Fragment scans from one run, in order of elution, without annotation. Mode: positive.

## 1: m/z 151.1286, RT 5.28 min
MINOR (<8%) at m/z 92.0513 106.0598 108.0871 112.9916 118.0665 118.9819 119.0753 120.0805 121.0838 128.0220 130.0159 132.0035 134.9361 135.1442.
INTERMEDIATE (8-33%) at m/z 134.0955 136.1085 151.1278.
DOMINANT (>33%) at m/z 135.1027.

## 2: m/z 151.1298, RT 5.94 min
MINOR (<8%) at m/z 103.0065 105.0545 106.0656 107.0839 108.0809 115.0039 120.0788 122.0560 133.0838 137.1110 139.0615 146.9963 149.0860.
INTERMEDIATE (8-33%) at m/z 132.0032 134.0945 136.1053 151.1298.
DOMINANT (>33%) at m/z 135.1030.

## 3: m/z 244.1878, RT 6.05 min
MINOR (<8%) at m/z 156.1866 159.9650 163.1493 173.1361 174.1341 180.1725 181.1539 182.1632 189.1256 190.1559 201.9731 207.1451 229.1730 238.0796.
INTERMEDIATE (8-33%) at m/z 198.1858 208.1703 227.1803.
DOMINANT (>33%) at m/z 226.1788.

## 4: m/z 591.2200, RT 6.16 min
INTERMEDIATE (8-33%) at m/z 188.0678 198.0580 216.0644 223.1186 251.1203 284.0678 285.1192 301.0971 329.0891 331.9932 337.4037 347.1032 398.1478 426.1367 445.1570 569.0190.
DOMINANT (>33%) at m/z 444.1608 591.2227.

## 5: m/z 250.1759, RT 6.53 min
INTERMEDIATE (8-33%) at m/z 130.0749 147.0638 151.0486 152.0580 156.9518 160.9279 162.9743 166.0041 173.0076 174.0668 181.1026 193.0816 195.9851 208.1660 216.9193 218.0757 224.0053.
DOMINANT (>33%) at m/z 250.1776.

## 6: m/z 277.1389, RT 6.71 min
INTERMEDIATE (8-33%) at m/z 169.0516 173.0478 174.0065 175.9362 194.9345 201.0446 201.9845 203.9778 210.9492 212.9468 220.9804 229.9510 233.9642 248.1393 248.9991 255.9974 261.0662.
DOMINANT (>33%) at m/z 277.1392.

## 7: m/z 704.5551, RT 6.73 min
INTERMEDIATE (8-33%) at m/z 308.2884 315.3769 339.9601 388.7564 439.4042 448.8831 478.8235 480.3446 487.4719 524.8941 526.7698 548.5270 564.5272 572.9089 597.1691 605.1131 644.0916.
DOMINANT (>33%) at m/z 644.0074.

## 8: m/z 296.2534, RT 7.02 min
MINOR (<8%) at m/z 270.3342.
INTERMEDIATE (8-33%) at m/z 101.9468 118.9385 119.9456 151.1514 172.9789 180.9260 215.9327 232.9257 246.8931 250.9405 253.8716 257.2504 258.8681 264.9166 270.9301 271.9236.
DOMINANT (>33%) at m/z 296.2537.

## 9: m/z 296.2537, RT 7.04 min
INTERMEDIATE (8-33%) at m/z 139.1084 145.0952 165.0056 172.9605 192.0184 196.0270 196.9141 207.1308 212.0519 212.9454 232.0533 232.9363 245.1294 257.2458 263.0508 271.9924 275.2648.
DOMINANT (>33%) at m/z 296.2531.

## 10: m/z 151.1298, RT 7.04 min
MINOR (<8%) at m/z 97.9949 104.0088 120.0578 120.0801 121.0839 122.0895 129.0619 132.0000 132.0704 133.0861 136.9922 138.0273 141.0683 144.9859.
INTERMEDIATE (8-33%) at m/z 136.1068 151.1301.
DOMINANT (>33%) at m/z 134.0953 135.1038.

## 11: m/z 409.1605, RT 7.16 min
INTERMEDIATE (8-33%) at m/z 117.0706 178.9531 190.1286 260.0158 282.9286 283.9773 287.0543 293.9606 295.1428 315.8508 347.9363 359.2454 360.3590 368.1532 369.0205 388.0109 388.8820.
DOMINANT (>33%) at m/z 409.1607.

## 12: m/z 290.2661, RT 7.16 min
INTERMEDIATE (8-33%) at m/z 91.0554 122.9923 140.9643 185.0342 197.0566 198.9722 201.9902 209.9560 213.0675 228.0838 235.9655 243.2511 246.1027 250.9973 273.1851 285.0650.
DOMINANT (>33%) at m/z 242.2458 290.2673.

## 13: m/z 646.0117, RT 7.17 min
MINOR (<8%) at m/z 218.9173 299.1219 309.1977 329.8933 344.1711 354.9095 357.9000 409.1635 441.9905 517.0131 517.4159 553.1888 562.4629 572.3900 583.8120 620.9006.
INTERMEDIATE (8-33%) at m/z 646.0120.
DOMINANT (>33%) at m/z 644.0103.

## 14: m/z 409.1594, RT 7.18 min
INTERMEDIATE (8-33%) at m/z 118.9451 211.0765 218.9232 231.1388 258.9260 263.9362 269.9321 305.0717 319.1845 320.9006 323.2260 339.9971 357.0159 374.1038 374.4503 388.2820 405.2921.
DOMINANT (>33%) at m/z 409.1639.

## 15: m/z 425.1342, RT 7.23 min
INTERMEDIATE (8-33%) at m/z 135.0008 202.9868 220.9655 250.9405 254.9127 256.8929 286.0570 296.1997 316.9161 337.9704 358.2346 372.2541 373.9725 374.9315 381.9857 389.1723 397.4173.
DOMINANT (>33%) at m/z 425.1369.

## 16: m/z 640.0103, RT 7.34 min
DOMINANT (>33%) at m/z 233.9307 297.8496 333.9469 335.7642 337.9595 352.0243 410.0737 428.9540 473.2394 473.9367 495.0192 500.1423 534.9871 560.8685 563.9457 567.4296 574.0289 640.0191.

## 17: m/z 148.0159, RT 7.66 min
MINOR (<8%) at m/z 91.0535 93.0719 94.0634 104.0514 105.9521 106.0628 118.0633 118.9559 120.0803 123.0673 124.0127 132.0051 132.0892 136.9480 140.9501.
INTERMEDIATE (8-33%) at m/z 106.0042.
DOMINANT (>33%) at m/z 134.0961 135.1034.

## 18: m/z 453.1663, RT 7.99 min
MINOR (<8%) at m/z 128.9855 156.9463 181.1299 211.9999 241.8781 285.8217 320.3696 325.2074 375.9074 379.1906 385.7879 388.4232 401.4748 412.2209 413.2641 451.1337.
INTERMEDIATE (8-33%) at m/z 341.2408.
DOMINANT (>33%) at m/z 453.1669.

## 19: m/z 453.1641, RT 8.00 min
MINOR (<8%) at m/z 207.0020 229.9270 231.9716 235.9105 246.9965 265.0042 290.9486 337.8390 348.9209 371.8705 384.1361 414.9244 418.4263 420.8194 425.2074.
INTERMEDIATE (8-33%) at m/z 305.9448 355.1081.
DOMINANT (>33%) at m/z 453.1653.

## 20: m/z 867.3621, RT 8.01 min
MINOR (<8%) at m/z 376.0308 448.0994 449.0773 456.1750 456.9022 462.9788 518.9609 585.1594 650.1948 662.8156 712.5128 775.3749 778.3315 779.8425 850.2463.
INTERMEDIATE (8-33%) at m/z 454.1668 455.1707.
DOMINANT (>33%) at m/z 453.1666.

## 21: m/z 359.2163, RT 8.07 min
MINOR (<8%) at m/z 155.0075 172.8769 200.9984 237.9569 239.2389 276.9880 279.9738 298.2174 316.9767 317.9767 333.9581 335.0901 335.1897 346.9867.
INTERMEDIATE (8-33%) at m/z 319.1738 348.0775 357.2056.
DOMINANT (>33%) at m/z 359.2195.

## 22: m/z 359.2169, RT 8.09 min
MINOR (<8%) at m/z 125.0936 202.8964 220.8562 220.9568 223.0949 231.0692 238.9711 262.9670 269.1250 297.8979 308.9843 314.8789 316.9518 318.8787 349.2332 353.9726.
INTERMEDIATE (8-33%) at m/z 357.2021.
DOMINANT (>33%) at m/z 359.2187.

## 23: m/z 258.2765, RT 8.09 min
MINOR (<8%) at m/z 138.0472 149.9159 154.9993 174.0958 199.9729 200.9366 202.9675 209.0746 212.1564 217.0807 220.1942 229.0105 229.0647 234.9425 256.1918.
INTERMEDIATE (8-33%) at m/z 158.9247 199.0761.
DOMINANT (>33%) at m/z 258.2776.

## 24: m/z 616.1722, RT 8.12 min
MINOR (<8%) at m/z 184.0420 253.0035 400.9166 401.2115 473.4344 479.9043 480.8421 484.1400 517.8597 540.0305 553.9147 555.1620 557.0715 586.8069.
INTERMEDIATE (8-33%) at m/z 498.1383 558.1657.
DOMINANT (>33%) at m/z 557.1578 616.1724.

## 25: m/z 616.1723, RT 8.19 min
MINOR (<8%) at m/z 433.1399 441.3464 442.0198 474.8038 496.1620 498.1993 499.1470 501.1477 543.1342 555.1695 556.1779 560.1807.
INTERMEDIATE (8-33%) at m/z 498.1499 558.1661 559.1685 614.1821.
DOMINANT (>33%) at m/z 557.1639 616.1741.

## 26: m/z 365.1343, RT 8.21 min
INTERMEDIATE (8-33%) at m/z 100.9945 158.9246 203.1033 217.0543 220.8976 247.9435 252.9465 264.0977 283.1227 290.9417 291.0674 296.8887 297.2832 309.0717 319.3159 339.1351 343.9127.
DOMINANT (>33%) at m/z 365.1311.

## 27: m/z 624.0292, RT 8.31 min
MINOR (<8%) at m/z 274.9315 289.9460 290.9254 329.9560 331.9500 333.9502 349.9637 351.9625 393.9695 413.9787 455.9872 475.9975 541.0034 558.0137 624.0311.
INTERMEDIATE (8-33%) at m/z 477.9908 540.0034.
DOMINANT (>33%) at m/z 622.0281.

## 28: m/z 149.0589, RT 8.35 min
MINOR (<8%) at m/z 95.0602 106.0018 106.0608 107.0551 108.0801 110.0618 117.0563 119.0753 122.0187 122.0956 130.0069 131.0574.
INTERMEDIATE (8-33%) at m/z 105.0326 120.0795 136.1072 149.0589.
DOMINANT (>33%) at m/z 134.0961 135.1039.

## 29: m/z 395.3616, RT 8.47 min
INTERMEDIATE (8-33%) at m/z 110.1078 124.1117 180.1693 181.1590 183.9664 197.1405 198.2016 262.9638 271.9401 288.9323 290.9961 311.1246 324.9382 337.1114 377.3570.
DOMINANT (>33%) at m/z 197.1998 198.1814 395.3618.

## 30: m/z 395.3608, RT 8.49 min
MINOR (<8%) at m/z 110.0952 142.9417 280.8935 371.1718 387.8427 391.1342.
INTERMEDIATE (8-33%) at m/z 108.0789 124.1095 180.1721 198.1879 215.9240 266.0809 311.1172 364.3900 377.3527 379.3105.
DOMINANT (>33%) at m/z 197.2002 395.3623.

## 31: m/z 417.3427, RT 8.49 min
INTERMEDIATE (8-33%) at m/z 137.0295 146.1049 177.9933 275.0833 279.9304 309.1802 313.1296 314.9919 332.9767 350.2939 360.9789 366.1892 374.1421 379.1168 393.1915 405.6927 414.2476.
DOMINANT (>33%) at m/z 417.3450.

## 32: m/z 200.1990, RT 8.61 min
MINOR (<8%) at m/z 140.9596 158.9650.
INTERMEDIATE (8-33%) at m/z 96.9407 97.9911 100.9605 101.9494 115.9600 130.0795 135.9414 137.9607 158.1628 167.0547 167.0753 177.0890 180.9930 192.9048 198.0973.
DOMINANT (>33%) at m/z 200.1991.

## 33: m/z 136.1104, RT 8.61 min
INTERMEDIATE (8-33%) at m/z 115.9621 117.9595 120.0784 121.0887 134.0936.
DOMINANT (>33%) at m/z 136.1114.

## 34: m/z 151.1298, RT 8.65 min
MINOR (<8%) at m/z 106.0630 107.0735 108.0810 110.0367 118.0645 119.0742 122.0968.
INTERMEDIATE (8-33%) at m/z 120.0805 136.1066 151.1309.
DOMINANT (>33%) at m/z 134.0953 135.1039.

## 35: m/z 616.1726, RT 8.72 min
MINOR (<8%) at m/z 231.0479 294.8723 500.8414 531.9257 543.1427.
INTERMEDIATE (8-33%) at m/z 300.9938 349.9401 360.4421 369.8697 398.0763 400.1796 495.9008 513.1736 541.2983 559.1703.
DOMINANT (>33%) at m/z 557.1617 558.1636 616.1742.

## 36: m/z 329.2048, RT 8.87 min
INTERMEDIATE (8-33%) at m/z 107.9651 135.9576 143.9980 209.0455 233.0903 262.9250 272.8696 272.9847 277.9726 282.9453 285.2767 287.0982 290.1540 297.1186 307.1565 327.1950 327.2325.
DOMINANT (>33%) at m/z 289.1518.

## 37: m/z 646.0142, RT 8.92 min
MINOR (<8%) at m/z 209.9129 323.1973 339.1939 343.2231 346.9460 366.8715 385.1550 456.7819 518.3447 526.0671 558.9617 569.1998 571.1530 590.7720 612.3661 644.2257.
INTERMEDIATE (8-33%) at m/z 646.0121.
DOMINANT (>33%) at m/z 644.0114.

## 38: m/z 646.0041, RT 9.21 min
MINOR (<8%) at m/z 177.8659 272.1534 282.0120 362.9212 373.1380 534.8904 585.0533 587.9210 601.8619 608.0640.
INTERMEDIATE (8-33%) at m/z 134.9986 158.9597 241.1264 270.9727 384.2686 554.8283 622.8660.
DOMINANT (>33%) at m/z 644.0092.

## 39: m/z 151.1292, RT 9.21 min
MINOR (<8%) at m/z 91.0573 107.0741 115.0552 121.0849 122.0963 132.0029 148.1099.
INTERMEDIATE (8-33%) at m/z 120.0797 136.1068 151.1297.
DOMINANT (>33%) at m/z 134.0958 135.1043.

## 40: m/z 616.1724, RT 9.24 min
INTERMEDIATE (8-33%) at m/z 304.9882 325.8680 370.1262 375.0010 398.0605 440.1514 455.1158 498.1485 528.4110 533.1337 550.8649 555.1613 558.1661 560.1477 572.0519 614.1823.
DOMINANT (>33%) at m/z 557.1619 616.1740.

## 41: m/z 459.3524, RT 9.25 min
MINOR (<8%) at m/z 223.0295 363.3574 415.0298.
INTERMEDIATE (8-33%) at m/z 150.8457 193.1592 252.0200 265.0981 330.9823 334.0561 334.7913 369.4297 397.0644 408.0049 411.9702 412.1884 428.5256 430.1834.
DOMINANT (>33%) at m/z 459.3555.

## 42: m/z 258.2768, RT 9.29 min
MINOR (<8%) at m/z 125.1049 149.1348 158.9215 179.0012 188.0789 196.9618 215.2054 230.2441 235.1044 239.1990 241.1606 253.7704 256.2589.
INTERMEDIATE (8-33%) at m/z 209.1208 214.9981 218.1496 245.0737.
DOMINANT (>33%) at m/z 258.2779.

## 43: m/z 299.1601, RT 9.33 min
INTERMEDIATE (8-33%) at m/z 131.0894 143.0848 146.1507 158.9347 185.0993 199.8634 201.0806 201.9762 212.9573 214.9159 238.9404 239.2328 259.2881 273.1756 278.9491 297.2010.
DOMINANT (>33%) at m/z 258.2758 299.1594.

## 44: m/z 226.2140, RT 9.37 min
INTERMEDIATE (8-33%) at m/z 98.9611 100.9298 103.0450 105.9302 116.9717 117.9580 119.9587 129.0669 132.9255 136.9574 137.9691 142.9729 158.9673 168.0388 184.2041 190.9803 226.2144.
DOMINANT (>33%) at m/z 101.9489.

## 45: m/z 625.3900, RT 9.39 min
MINOR (<8%) at m/z 125.9923 274.9287 311.9459 371.9738 388.8469 393.9665 457.0498 457.9778 477.9924 539.9963 558.0106.
INTERMEDIATE (8-33%) at m/z 413.9765 455.9928 475.9948 541.0034 625.3922.
DOMINANT (>33%) at m/z 622.0283 623.0329.

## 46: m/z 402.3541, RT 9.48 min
MINOR (<8%) at m/z 178.8866 198.9274 285.2689 289.9616 316.9377 323.2185 332.9405 341.2054 348.9915 355.9827 378.0075.
INTERMEDIATE (8-33%) at m/z 283.3338 284.2665 307.0388 339.8796 344.6661.
DOMINANT (>33%) at m/z 283.2623 402.3577.

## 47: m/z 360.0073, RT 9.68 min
INTERMEDIATE (8-33%) at m/z 160.9909 178.9996 207.0621 219.8960 239.2296 254.2841 286.9398 293.9456 297.1975 301.1099 301.1424 318.7934 319.2306 319.3906 324.8665 358.2277.
DOMINANT (>33%) at m/z 105.0329 163.0760.

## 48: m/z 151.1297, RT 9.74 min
MINOR (<8%) at m/z 106.0618 120.0813 121.0834 122.0970 137.1165.
INTERMEDIATE (8-33%) at m/z 136.1059 151.1301.
DOMINANT (>33%) at m/z 134.0953 135.1039.

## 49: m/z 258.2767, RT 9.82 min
MINOR (<8%) at m/z 100.9846 153.0710 154.9457 173.9148 197.9742 217.8851 227.1082 234.9518 236.2287 239.0666 240.2621.
INTERMEDIATE (8-33%) at m/z 149.9477 189.9696 195.1143 199.9449 224.0262 256.3004.
DOMINANT (>33%) at m/z 258.2790.

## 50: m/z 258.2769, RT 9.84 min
MINOR (<8%) at m/z 98.9727 129.9571 172.9817 179.9584 196.9283 209.1179 214.8551 217.8822 231.9657 255.2055 256.2589.
INTERMEDIATE (8-33%) at m/z 121.0183 158.0654 161.0418 174.9926 239.1190 256.2991.
DOMINANT (>33%) at m/z 258.2783.

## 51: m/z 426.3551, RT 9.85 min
MINOR (<8%) at m/z 127.1118 239.8705 251.0827 255.9086 355.9864 368.8947 383.2514 386.7973.
INTERMEDIATE (8-33%) at m/z 97.1027 185.1562 199.9449 229.9335 233.9492 310.2790 344.8400 384.9325 393.3300.
DOMINANT (>33%) at m/z 426.3594.

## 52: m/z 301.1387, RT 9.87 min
INTERMEDIATE (8-33%) at m/z 105.0711 121.0643 136.9272 202.0300 210.9465 214.9398 217.1449 223.1040 229.1914 236.8776 244.1461 246.9904 258.2773 267.0722 276.1475 285.2175 299.1910.
DOMINANT (>33%) at m/z 301.1401.

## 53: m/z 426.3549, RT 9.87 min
INTERMEDIATE (8-33%) at m/z 105.0691 144.1032 146.1170 149.1348 167.1089 209.1985 255.1292 270.8911 292.8938 309.2739 335.9616 357.2079 363.1415 363.9384 374.9474 384.9832 386.7856.
DOMINANT (>33%) at m/z 426.3575.

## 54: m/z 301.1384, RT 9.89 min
INTERMEDIATE (8-33%) at m/z 150.9632 157.1059 165.0058 181.0386 188.9231 198.1366 203.1403 215.8861 218.9262 256.9410 259.2079 259.2802 274.9250 276.9351 281.0138 288.1311.
DOMINANT (>33%) at m/z 258.2820 301.1402.

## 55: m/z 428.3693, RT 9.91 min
INTERMEDIATE (8-33%) at m/z 135.0010 157.0959 160.9205 248.9271 312.2922 313.2108 317.1929 337.8940 395.0882 407.1953 409.1598 426.3557 426.8260.
DOMINANT (>33%) at m/z 285.8857 303.9431 309.2765 310.2834 380.4437.

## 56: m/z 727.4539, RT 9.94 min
INTERMEDIATE (8-33%) at m/z 188.0924 236.9204 264.9524 397.2430 418.8906 429.9483 479.2550 526.8569 574.8211 608.5551 611.7997 617.8646 632.0590 633.0451 703.8535 704.9521 723.5145.
DOMINANT (>33%) at m/z 727.4579.

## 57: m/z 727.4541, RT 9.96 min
INTERMEDIATE (8-33%) at m/z 111.0390 135.0009 156.9512 270.9859 337.0968 341.9447 352.9174 414.0978 435.2134 443.8418 463.2442 529.9814 573.8432 612.6712 624.2626 636.9618 682.8500.
DOMINANT (>33%) at m/z 727.4615.

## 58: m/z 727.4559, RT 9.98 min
MINOR (<8%) at m/z 425.1664 430.9599 523.8918 632.3393 632.8699 662.4622 666.9776 724.5466.
INTERMEDIATE (8-33%) at m/z 287.1320 319.8746 321.1751 329.9332 342.0626 435.2260 486.5894 589.5540 622.0172.
DOMINANT (>33%) at m/z 727.4615.

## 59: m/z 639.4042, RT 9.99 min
INTERMEDIATE (8-33%) at m/z 142.0582 188.9231 195.0281 230.9452 246.0997 270.9761 283.9942 323.1971 327.2290 328.1174 337.1005 337.1992 339.2195 345.2354 347.1721 454.9079 584.5723.
DOMINANT (>33%) at m/z 639.4072.

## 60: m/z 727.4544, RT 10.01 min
MINOR (<8%) at m/z 287.1421 299.9177 420.2048 475.8453 486.8880 557.7999 599.8522 622.2405 672.8240 687.9302 707.9885.
INTERMEDIATE (8-33%) at m/z 90.9757 136.0041 388.8037 419.1789 501.1846 592.2288.
DOMINANT (>33%) at m/z 727.4589.

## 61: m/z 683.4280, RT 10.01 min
MINOR (<8%) at m/z 155.0645 171.0604 328.2324 343.2230 376.9422 382.2116 383.2590 420.2114 420.8440 431.0178 487.3975 500.1826 539.1476 546.8506 597.3203 610.3976 656.1663.
DOMINANT (>33%) at m/z 683.4302.

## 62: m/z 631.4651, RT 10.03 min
MINOR (<8%) at m/z 245.9717 307.2029 329.2343 342.2099 345.2400 365.2189 425.9630 465.7150.
INTERMEDIATE (8-33%) at m/z 328.2319 631.4660.
DOMINANT (>33%) at m/z 327.2302.

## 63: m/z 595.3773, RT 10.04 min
MINOR (<8%) at m/z 134.9987 564.3244.
INTERMEDIATE (8-33%) at m/z 216.0967 238.9589 262.0997 272.1602 284.9207 327.2295 328.2220 348.4267 406.2022 408.9826 424.8342 433.9191 489.8789 517.9868 593.5519.
DOMINANT (>33%) at m/z 595.3797.

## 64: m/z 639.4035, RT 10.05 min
MINOR (<8%) at m/z 164.9215 187.0866 204.9285 215.0915 243.1152 317.2000 323.9489 327.2326 341.2239 351.8865 391.1886 431.1708 459.9819 526.8206 526.8754 546.2739.
INTERMEDIATE (8-33%) at m/z 337.1024.
DOMINANT (>33%) at m/z 639.4075.

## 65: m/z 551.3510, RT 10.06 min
INTERMEDIATE (8-33%) at m/z 135.0010 181.0868 194.9448 199.0903 215.0652 216.8991 236.9235 335.3599 339.1940 349.9031 352.8989 400.8730 465.2407 482.1045 483.9634 511.8855 532.8859.
DOMINANT (>33%) at m/z 551.3534.

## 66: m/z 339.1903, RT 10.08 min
MINOR (<8%) at m/z 158.9272 172.0276 207.9481 221.1492 226.9552 254.1541 274.8657 321.2252 337.2402.
INTERMEDIATE (8-33%) at m/z 101.9469 135.0006 181.1618 203.0383 205.9926 266.9323 304.2346 337.1028.
DOMINANT (>33%) at m/z 339.1920.

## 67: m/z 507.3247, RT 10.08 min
INTERMEDIATE (8-33%) at m/z 156.0724 243.8103 264.2661 298.8950 301.2358 325.2290 337.8721 403.9948 427.7599 435.2440 436.4933 442.5433 453.0126 464.2260 476.0626 479.2247 488.2769.
DOMINANT (>33%) at m/z 507.3285.

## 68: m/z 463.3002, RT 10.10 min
INTERMEDIATE (8-33%) at m/z 111.0433 158.9899 171.0605 172.0954 180.9529 264.9622 343.9830 346.1642 371.1571 375.0590 377.1857 384.2103 386.1868 420.1951 429.3130 440.7823 460.3533.
DOMINANT (>33%) at m/z 463.3023.

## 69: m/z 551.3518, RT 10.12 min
MINOR (<8%) at m/z 127.0355 132.9828 140.0820 188.0678 194.9335 199.0912 218.0730 233.0945 273.8799 274.1500 287.1502 331.1742 448.0783 465.2341 468.8640 479.1634 480.7199.
DOMINANT (>33%) at m/z 551.3544.

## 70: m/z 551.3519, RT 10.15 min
MINOR (<8%) at m/z 135.0000 230.1051 353.2653 364.2800 425.2187 437.2003 445.7307 463.2700 477.5182 487.0461 493.8158 505.0102 511.2371 548.3642.
INTERMEDIATE (8-33%) at m/z 170.0987 172.0745 243.9470.
DOMINANT (>33%) at m/z 551.3545.

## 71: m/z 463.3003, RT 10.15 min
MINOR (<8%) at m/z 156.0744 157.0784 171.0594 173.0811 200.0968 311.9440 324.8844 337.1553 377.1833 378.2027 378.9115 379.2641 442.2166.
INTERMEDIATE (8-33%) at m/z 97.9911 135.0079 320.2627 353.9321.
DOMINANT (>33%) at m/z 463.3018.

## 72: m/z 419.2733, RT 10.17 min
MINOR (<8%) at m/z 158.9373 163.0406 175.1084 188.9286 244.9615 258.9164 286.8994 293.1424 314.1237 325.2150 327.2240 340.1934 347.2760 359.0834 385.9756 417.2264.
INTERMEDIATE (8-33%) at m/z 395.0289.
DOMINANT (>33%) at m/z 419.2773.

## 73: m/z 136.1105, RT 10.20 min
MINOR (<8%) at m/z 106.0608 118.9191 120.0798 120.1485.
INTERMEDIATE (8-33%) at m/z 107.0675 121.0861 122.0927 134.0960.
DOMINANT (>33%) at m/z 136.1112.

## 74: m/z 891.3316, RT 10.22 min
MINOR (<8%) at m/z 362.9252 408.9463 546.6831.
INTERMEDIATE (8-33%) at m/z 135.0010 146.9795 158.9598 199.1632 212.0868 271.3223 390.1706 418.9680 610.9042 623.0331 625.0288 724.1196 795.8581.
DOMINANT (>33%) at m/z 270.3142 622.0257.

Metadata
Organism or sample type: Actinomyces bovis
Instrument: maXis
Preparation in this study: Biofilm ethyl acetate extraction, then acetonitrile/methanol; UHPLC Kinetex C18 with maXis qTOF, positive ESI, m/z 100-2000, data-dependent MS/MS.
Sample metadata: material: biofilm extract
Data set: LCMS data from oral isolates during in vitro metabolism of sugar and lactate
